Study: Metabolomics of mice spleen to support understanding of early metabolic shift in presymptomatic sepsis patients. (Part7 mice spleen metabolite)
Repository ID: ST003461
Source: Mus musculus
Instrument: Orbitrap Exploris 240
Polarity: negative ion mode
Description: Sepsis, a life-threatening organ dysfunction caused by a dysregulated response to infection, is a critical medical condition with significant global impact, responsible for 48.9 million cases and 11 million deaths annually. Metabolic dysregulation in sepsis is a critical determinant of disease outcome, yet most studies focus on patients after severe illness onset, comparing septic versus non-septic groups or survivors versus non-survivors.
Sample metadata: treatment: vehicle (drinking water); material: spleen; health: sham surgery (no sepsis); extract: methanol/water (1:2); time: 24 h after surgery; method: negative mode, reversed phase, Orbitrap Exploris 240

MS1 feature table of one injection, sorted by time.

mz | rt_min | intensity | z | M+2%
408.191 | 7.16 | 6.2e4 | - | -
376.224 | 7.18 | 2.8e5 | - | -
239.093 | 7.19 | 4.3e5 | 1 | -
490.217 | 7.19 | 1.1e5 | - | -
195.103 | 7.19 | 6.9e4 | - | -
398.191 | 7.19 | 6.4e4 | - | -
151.113 | 7.19 | 5.9e4 | - | -
555.302 | 7.19 | 5.8e4 | - | -
441.309 | 7.20 | 1.4e5 | - | -
248.903 | 7.20 | 6.4e4 | - | -
415.235 | 7.20 | 5.9e4 | - | -
215.869 | 7.22 | 2.9e5 | - | -
125.873 | 7.22 | 2.6e5 | - | -
217.866 | 7.22 | 1.8e5 | - | -
134.865 | 7.22 | 8.2e4 | - | -
201.889 | 7.22 | 6.2e4 | - | -
807.901 | 7.23 | 1.3e5 | 2 | -
211.098 | 7.24 | 2.3e5 | 1 | -
183.005 | 7.24 | 1.3e5 | - | -
167.108 | 7.24 | 8.1e4 | - | -
185.082 | 7.25 | 1.3e5 | - | -
309.963 | 7.26 | 4.2e5 | 1 | 8
725.407 | 7.26 | 2.5e5 | 1 | -
674.410 | 7.26 | 1.6e5 | - | -
390.240 | 7.26 | 1.2e5 | 1 | -
647.391 | 7.26 | 1.1e5 | - | -
249.032 | 7.26 | 9.9e4 | - | -
301.932 | 7.26 | 6.5e4 | - | -
243.124 | 7.26 | 6.2e4 | - | -
299.935 | 7.28 | 1.8e5 | - | -
223.028 | 7.29 | 4.2e5 | - | -
339.956 | 7.29 | 2.2e5 | - | -
241.039 | 7.29 | 1.6e5 | - | -
571.297 | 7.29 | 1.5e5 | - | -
125.097 | 7.29 | 1.3e5 | - | -
503.309 | 7.29 | 9.6e4 | - | -
332.020 | 7.29 | 9.3e4 | - | -
209.079 | 7.29 | 7.9e4 | - | -
329.927 | 7.29 | 7.9e4 | - | -
287.023 | 7.29 | 6.9e4 | - | -
520.299 | 7.29 | 6.4e4 | - | -
287.107 | 7.30 | 2.0e5 | - | -
493.280 | 7.30 | 9.8e4 | - | -
457.304 | 7.30 | 6.5e4 | - | -
241.119 | 7.31 | 1.1e5 | - | -
202.091 | 7.31 | 5.8e4 | - | -
155.071 | 7.31 | 5.7e4 | - | -
348.051 | 7.32 | 1.2e5 | - | -
338.023 | 7.32 | 8.6e4 | - | -
356.255 | 7.33 | 4.9e5 | 1 | -
470.249 | 7.33 | 2.3e5 | - | -
419.251 | 7.33 | 1.0e5 | - | -
271.166 | 7.33 | 5.9e4 | - | -
392.232 | 7.34 | 3.5e5 | 1 | 31
145.087 | 7.35 | 7.4e4 | - | -
303.145 | 7.35 | 7.0e4 | - | -
214.145 | 7.36 | 2.2e5 | - | -
332.183 | 7.36 | 1.3e5 | - | -
134.895 | 7.36 | 6.2e4 | - | -
334.190 | 7.39 | 4.9e5 | 1 | 31
253.192 | 7.39 | 3.8e5 | - | -
357.196 | 7.39 | 1.1e5 | - | -
255.062 | 7.39 | 1.0e5 | - | -
371.255 | 7.39 | 6.9e4 | - | -
236.096 | 7.40 | 2.6e5 | - | -
102.934 | 7.40 | 5.7e4 | - | -
223.028 | 7.41 | 4.3e5 | - | -
102.949 | 7.41 | 3.2e5 | - | -
287.198 | 7.41 | 2.3e5 | 1 | -
385.961 | 7.41 | 1.6e5 | - | -
241.039 | 7.41 | 1.1e5 | - | -
757.381 | 7.41 | 1.1e5 | 1 | -
82.159 | 7.41 | 1.0e5 | - | -
73.491 | 7.41 | 9.4e4 | - | -
76.493 | 7.41 | 7.7e4 | - | -
771.361 | 7.41 | 6.8e4 | - | -
491.301 | 7.42 | 4.4e5 | 1 | 33
518.320 | 7.42 | 3.7e5 | 1 | -
514.307 | 7.42 | 1.2e5 | - | -
185.082 | 7.42 | 1.1e5 | - | -
668.386 | 7.43 | 1.3e5 | - | -
210.077 | 7.43 | 9.0e4 | - | -
590.369 | 7.43 | 7.2e4 | - | -
617.389 | 7.43 | 6.8e4 | - | -
309.101 | 7.44 | 4.3e5 | 1 | -
251.129 | 7.44 | 5.8e4 | - | -
299.027 | 7.46 | 3.4e5 | - | -
300.026 | 7.46 | 8.1e4 | - | -
102.934 | 7.46 | 5.6e4 | - | -
102.949 | 7.48 | 3.1e5 | - | -
386.230 | 7.48 | 6.9e4 | - | -
165.979 | 7.50 | 2.1e5 | - | -
159.103 | 7.50 | 5.6e4 | - | -
201.113 | 7.51 | 4.1e5 | - | -
935.494 | 7.51 | 1.3e5 | 3 | -
950.830 | 7.51 | 6.3e4 | 3 | -
168.103 | 7.52 | 7.5e4 | - | -
231.103 | 7.53 | 1.6e5 | - | -
435.958 | 7.53 | 6.3e4 | - | -
185.118 | 7.54 | 9.0e4 | - | -
269.085 | 7.54 | 6.9e4 | - | -
188.951 | 7.55 | 8.2e4 | - | -
294.066 | 7.55 | 7.2e4 | - | -
228.161 | 7.56 | 3.0e5 | - | -
417.213 | 7.57 | 8.6e4 | - | -
250.976 | 7.59 | 2.3e5 | - | -
134.988 | 7.59 | 1.3e5 | - | -
345.156 | 7.59 | 1.3e5 | - | -
152.035 | 7.59 | 7.4e4 | - | -
287.150 | 7.59 | 5.6e4 | - | -
384.861 | 7.62 | 7.7e4 | - | -
309.102 | 7.64 | 3.4e5 | 1 | -
221.082 | 7.64 | 8.9e4 | - | -
627.392 | 7.65 | 3.7e5 | 1 | -
102.934 | 7.66 | 6.3e4 | - | -
299.198 | 7.67 | 3.3e5 | - | -
215.129 | 7.68 | 4.4e5 | - | -
431.229 | 7.68 | 2.2e5 | 1 | -
413.191 | 7.68 | 6.4e4 | - | -
329.086 | 7.69 | 1.1e5 | - | -
369.228 | 7.72 | 8.7e4 | - | -
199.134 | 7.73 | 1.8e5 | - | -
387.099 | 7.73 | 1.8e5 | - | -
173.118 | 7.73 | 9.0e4 | - | -
342.101 | 7.73 | 8.2e4 | - | -
102.949 | 7.74 | 3.5e5 | - | -
281.027 | 7.74 | 1.9e5 | - | -
298.047 | 7.74 | 1.3e5 | - | -
299.044 | 7.74 | 9.1e4 | - | -
315.058 | 7.74 | 7.5e4 | - | -
223.028 | 7.74 | 7.2e4 | - | -
405.943 | 7.74 | 6.6e4 | - | -
329.234 | 7.75 | 8.3e4 | - | -
416.207 | 7.76 | 9.2e4 | - | -
348.220 | 7.76 | 7.1e4 | - | -
133.907 | 7.77 | 8.0e4 | - | -
253.145 | 7.78 | 1.5e5 | - | -
102.934 | 7.78 | 7.2e4 | - | -
442.167 | 7.78 | 5.7e4 | - | -
459.980 | 7.79 | 1.1e5 | - | -
351.218 | 7.79 | 9.8e4 | - | -
471.837 | 7.79 | 5.8e4 | - | -
193.087 | 7.80 | 1.1e5 | - | -
396.959 | 7.82 | 2.9e5 | - | -
381.987 | 7.82 | 2.3e5 | - | -
451.970 | 7.82 | 1.2e5 | - | -
173.118 | 7.82 | 6.7e4 | - | -
676.797 | 7.84 | 7.1e4 | - | -
384.935 | 7.84 | 6.3e4 | - | -
396.891 | 7.85 | 8.6e4 | - | -
102.934 | 7.85 | 6.3e4 | - | -
229.145 | 7.86 | 1.2e5 | - | -
394.890 | 7.87 | 4.6e5 | - | -
589.762 | 7.87 | 6.1e4 | - | -
133.907 | 7.88 | 8.2e4 | - | -
470.838 | 7.88 | 6.9e4 | - | -
315.181 | 7.90 | 1.4e5 | - | -
435.206 | 7.90 | 9.3e4 | - | -
488.238 | 7.91 | 4.1e5 | 1 | -
420.251 | 7.91 | 1.7e5 | - | -
437.241 | 7.91 | 9.1e4 | - | -
462.805 | 7.91 | 7.6e4 | - | -
102.949 | 7.92 | 3.3e5 | - | -
129.976 | 7.92 | 9.7e4 | - | -
223.901 | 7.92 | 7.2e4 | - | -
438.099 | 7.97 | 2.5e5 | - | -
428.070 | 7.97 | 2.2e5 | - | -
407.169 | 7.97 | 1.2e5 | - | -
223.134 | 7.97 | 8.9e4 | - | -
239.067 | 7.98 | 1.2e5 | - | -
180.067 | 7.98 | 7.3e4 | - | -
102.933 | 7.98 | 7.0e4 | - | -
326.903 | 7.99 | 4.2e5 | - | -
435.206 | 8.00 | 1.1e5 | - | -
686.753 | 8.00 | 8.6e4 | - | -
239.129 | 8.02 | 3.1e5 | - | -
195.139 | 8.02 | 9.2e4 | - | -
473.996 | 8.02 | 9.0e4 | 1 | -
102.933 | 8.02 | 6.5e4 | - | -
331.249 | 8.03 | 2.9e5 | - | -
429.988 | 8.04 | 1.6e5 | - | -
194.082 | 8.04 | 1.0e5 | - | -
243.160 | 8.05 | 1.5e5 | - | -
598.854 | 8.05 | 5.8e4 | - | -
253.919 | 8.08 | 1.7e5 | - | -
682.150 | 8.09 | 4.3e5 | 1 | -
646.189 | 8.09 | 3.0e5 | 1 | -
658.173 | 8.09 | 2.0e5 | 1 | -
435.206 | 8.09 | 2.0e5 | - | -
760.093 | 8.09 | 1.9e5 | 1 | 36
421.227 | 8.09 | 1.8e5 | - | -
750.138 | 8.09 | 1.5e5 | 1 | -
728.156 | 8.09 | 1.4e5 | - | -
601.324 | 8.09 | 1.2e5 | - | -
746.114 | 8.09 | 1.2e5 | 1 | -
828.082 | 8.09 | 1.1e5 | 1 | -
805.090 | 8.09 | 1.1e5 | 1 | -
92.920 | 8.09 | 9.6e4 | - | -
814.101 | 8.09 | 9.2e4 | - | -
265.148 | 8.09 | 7.1e4 | - | -
